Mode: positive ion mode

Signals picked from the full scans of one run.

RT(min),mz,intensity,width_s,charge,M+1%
2.61,187.979,2.4e1,4,-,-
2.62,382.839,4.9e1,11,-,-
2.62,380.840,4.3e1,14,-,-
2.62,178.989,4.2e1,9,-,-
2.62,300.863,2.8e1,5,-,-
2.64,114.958,7.2e1,47,-,-
2.64,385.844,3.6e1,6,-,-
2.65,137.964,5.5e1,48,-,-
2.65,149.931,5.5e1,7,-,-
2.65,119.958,2.4e1,3,-,-
2.66,433.119,7.9e1,3,-,-
2.66,379.841,2.3e1,5,-,-
2.66,139.987,8.8e1,11,-,-
2.66,100.958,2.8e1,6,-,-
2.67,142.989,5.7e1,5,-,-
2.67,223.066,2.3e1,5,-,-
2.68,179.033,7.9e1,4,-,-
2.69,158.081,2.3e1,11,-,-
2.71,471.099,1.0e2,4,-,-
2.72,378.841,2.9e1,4,-,-
2.73,135.970,2.7e1,14,-,-
2.74,161.970,2.4e1,13,-,-
2.75,380.836,3.6e1,5,-,-
2.77,147.937,8.0e1,11,-,-
2.77,380.840,3.1e1,3,-,-
2.78,456.058,7.2e1,4,-,-
2.78,142.991,3.8e1,4,-,-
2.79,534.018,9.3e1,4,-,-
2.79,294.009,9.2e1,4,-,-
2.79,319.127,5.1e1,4,-,-
2.79,371.019,5.0e1,3,-,-
2.79,297.081,4.3e1,3,-,-
2.79,298.002,3.6e1,3,-,-
2.79,458.058,3.4e1,3,-,-
2.79,116.968,3.3e1,8,-,-
2.79,189.116,3.1e1,3,-,-
2.79,222.079,2.7e1,4,-,-
2.80,453.055,6.8e1,4,1,28
2.80,296.007,6.0e1,4,-,-
2.80,383.836,3.6e1,14,-,-
2.82,185.985,2.6e1,10,-,-
2.82,177.054,4.2e1,25,-,-
2.83,112.017,2.6e1,6,-,-
2.84,142.989,6.0e1,14,-,-
2.85,382.831,4.2e1,7,-,-
2.87,135.968,3.2e1,11,-,-
2.88,108.962,2.7e1,31,-,-
2.88,135.971,2.5e1,6,-,-
2.89,385.835,3.1e1,13,-,-
2.90,381.842,2.6e1,7,-,-
2.91,285.990,5.2e1,4,-,-
2.91,130.064,3.9e1,4,-,-
2.91,159.965,3.1e1,11,-,-
2.92,248.971,6.6e1,4,-,-
2.92,284.990,3.8e1,4,-,-
2.92,146.062,2.5e1,4,-,-
2.95,138.978,1.1e2,42,-,-
2.95,380.842,3.8e1,11,-,-
2.95,126.969,3.0e1,9,-,-
2.95,149.027,2.4e1,4,-,-
2.96,149.933,6.4e1,19,-,-
2.96,116.953,2.8e1,4,-,-
2.96,378.837,2.7e1,7,-,-
2.97,140.952,8.2e1,21,-,-
2.97,298.091,4.9e1,4,-,-
2.97,384.840,3.9e1,14,-,-
2.98,188.971,2.4e1,10,-,-
2.99,137.964,6.2e1,11,-,-
2.99,178.990,4.5e1,29,-,-
2.99,147.935,6.1e1,4,-,-
2.99,593.017,3.9e1,2,-,-
2.99,135.968,2.3e1,4,-,-
3.00,178.035,4.1e1,4,-,-
3.00,388.836,2.6e1,6,-,-
3.00,133.930,2.3e1,16,-,-
3.01,160.079,4.6e1,3,-,-
3.01,379.834,2.6e1,6,-,-
3.03,297.080,4.5e1,19,-,-
3.04,493.971,7.3e1,5,-,-
3.04,481.968,5.8e1,4,-,-
3.04,395.010,4.7e1,4,-,-
3.04,281.051,2.5e1,7,-,-
3.05,475.978,4.2e1,3,-,-
3.05,495.967,4.2e1,5,-,-
3.05,324.090,4.1e1,4,-,-
3.05,330.208,3.9e1,3,-,-
3.05,398.016,3.6e1,4,-,-
3.05,162.040,3.5e1,3,-,-
3.05,281.046,3.1e1,10,-,-
3.06,149.023,3.3e1,43,-,-
3.07,147.931,6.2e1,4,-,-
3.07,188.973,2.5e1,5,-,-
3.08,381.067,1.0e2,3,-,-
3.08,177.051,4.8e1,4,-,-
3.08,382.836,4.5e1,14,-,-
3.08,135.969,3.3e1,16,-,-
3.08,377.833,2.5e1,6,-,-
3.10,130.966,5.5e1,31,-,-
3.10,383.836,3.9e1,5,-,-
3.10,112.956,2.6e1,9,-,-
